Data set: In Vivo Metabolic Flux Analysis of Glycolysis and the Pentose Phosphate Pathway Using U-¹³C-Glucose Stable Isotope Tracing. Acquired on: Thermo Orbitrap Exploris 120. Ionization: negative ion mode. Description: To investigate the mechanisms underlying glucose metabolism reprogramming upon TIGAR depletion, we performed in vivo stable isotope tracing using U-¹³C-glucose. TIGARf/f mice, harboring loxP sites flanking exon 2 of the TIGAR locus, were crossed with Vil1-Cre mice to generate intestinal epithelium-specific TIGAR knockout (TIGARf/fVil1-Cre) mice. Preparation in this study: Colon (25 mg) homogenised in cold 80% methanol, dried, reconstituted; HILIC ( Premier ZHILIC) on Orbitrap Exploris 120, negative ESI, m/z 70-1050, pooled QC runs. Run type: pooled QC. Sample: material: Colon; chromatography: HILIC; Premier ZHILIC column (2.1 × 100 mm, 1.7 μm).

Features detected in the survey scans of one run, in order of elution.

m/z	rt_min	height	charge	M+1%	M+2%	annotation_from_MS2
979.607	0.55	3.6e5	-	-	-
478.293	0.56	4.8e7	1	26	-
452.278	0.56	3.6e7	1	24	4
476.278	0.56	7.8e6	1	24	-	LPE 18:2, C23H44NO7P [M-H]-
973.624	0.56	4.2e6	1	69	-
450.262	0.56	3.6e6	1	24	-	LPE 16:1, C21H42NO7P [M-H]-
947.609	0.56	3.2e6	1	61	-
578.218	0.56	2.8e6	1	40	-
536.208	0.56	1.9e6	1	28	-
438.300	0.56	1.9e6	-	-	-
552.203	0.56	1.7e6	1	38	-
1001.656	0.56	1.7e6	1	48	-
450.206	0.56	9.6e5	-	-	-
598.373	0.56	9.5e5	-	-	-
971.608	0.56	8.3e5	1	56	-
489.321	0.56	8.0e5	-	-	-
466.329	0.56	7.9e5	1	48	-
999.642	0.56	6.9e5	1	67	-
832.532	0.56	6.9e5	-	-	-
451.143	0.56	6.7e5	-	-	-
995.610	0.56	6.6e5	1	59	-
551.254	0.56	5.8e5	-	-	-
564.239	0.56	5.0e5	-	-	-
600.203	0.56	4.6e5	-	-	-
912.633	0.56	4.6e5	-	-	-
556.325	0.56	4.4e5	-	-	-
1023.648	0.56	4.3e5	-	-	-
583.197	0.56	3.9e5	-	-	-
391.285	0.56	1.7e7	1	27	5
886.617	0.56	3.1e6	1	49	22
914.648	0.56	7.6e5	-	-	-
496.304	0.56	4.9e5	-	-	-
933.592	0.56	4.1e5	-	-	-
512.268	0.57	9.5e5	-	-	-
487.306	0.57	4.9e5	-	-	-
498.289	0.58	7.1e5	-	-	-
405.265	0.58	6.3e5	1	36	-
730.308	0.59	6.5e5	-	-	-
612.260	0.67	1.0e6	1	36	15
557.321	0.67	6.6e5	1	48	-
530.302	0.67	4.7e5	-	-	-
671.284	0.67	4.0e5	-	-	-
731.307	0.68	6.6e5	1	62	-
636.349	0.68	5.0e5	-	-	-
606.352	0.83	2.8e6	1	31	8
634.383	0.83	7.8e5	1	34	11
632.368	0.83	3.7e5	1	36	-
640.240	1.05	4.9e5	-	-	-
641.239	1.05	4.2e5	1	63	-
512.250	1.11	4.3e5	1	30	7
524.299	1.19	4.2e6	1	28	-	LPS 18:0, C24H48NO9P [M-H]-
619.288	1.19	1.3e6	1	32	-	LPI 20:4, C29H49O12P [M-H]-
522.284	1.20	4.0e5	-	-	-	C24H45NO9P-
514.284	1.21	1.0e6	1	32	6
674.376	1.21	8.4e5	1	40	11
600.323	1.21	4.0e5	1	25	-
407.280	1.29	4.2e6	1	27	5
651.349	1.37	1.4e6	1	39	9
525.087	1.37	1.3e6	1	20	9
544.050	1.37	1.3e6	1	48	13
543.051	1.37	1.2e6	-	-	-
509.113	1.37	1.1e6	1	24	5
788.119	1.37	6.9e5	1	48	14
566.031	1.37	6.6e5	1	34	7
582.005	1.37	5.1e5	1	33	13
487.131	1.37	2.1e6	1	21	6
436.018	1.39	1.6e6	-	-	-
401.083	1.39	6.7e5	1	15	-
437.016	1.39	5.3e5	1	22	9
417.056	1.39	5.1e5	1	15	8
572.218	1.39	3.9e5	1	32	7
435.020	1.40	1.1e6	-	-	-
572.057	1.40	5.7e5	1	28	6
571.289	1.43	1.3e6	1	28	6	LPI 16:0, C25H49O12P [M-H]-
599.320	1.43	1.3e6	-	-	-	LPI 18:0, C27H53O12P [M-H]-
597.304	1.43	5.8e5	1	30	-	LPI 18:1, C27H51O12P [M-H]-
486.008	1.43	5.5e5	1	28	-
656.982	1.43	4.9e5	1	50	16
595.289	1.43	4.8e5	1	29	-	LPI 18:2, C27H49O12P [M-H]-
655.984	1.43	4.2e5	-	-	-
405.268	1.44	3.6e5	1	22	-
512.011	1.86	5.3e5	1	27	5
419.998	1.86	4.8e5	1	24	4
860.153	1.95	1.6e6	1	61	26
859.154	1.95	9.5e5	-	-	-
591.074	1.95	9.2e5	-	-	-
535.154	1.96	4.0e6	1	26	5
592.072	1.96	2.3e6	1	35	9
557.136	1.96	2.1e6	1	25	5
573.110	1.96	2.0e6	1	25	11
803.234	1.96	7.6e5	1	34	10
841.185	1.96	6.1e5	1	43	29
825.213	1.96	5.8e5	1	39	14
444.033	1.98	3.7e5	-	-	-
446.090	2.14	7.8e5	1	25	6
449.194	2.28	3.2e6	1	24	4
448.196	2.28	7.2e5	-	-	-
476.144	2.47	1.2e6	1	19	4
549.139	2.47	4.0e5	1	29	6
402.117	2.93	4.6e5	1	18	33
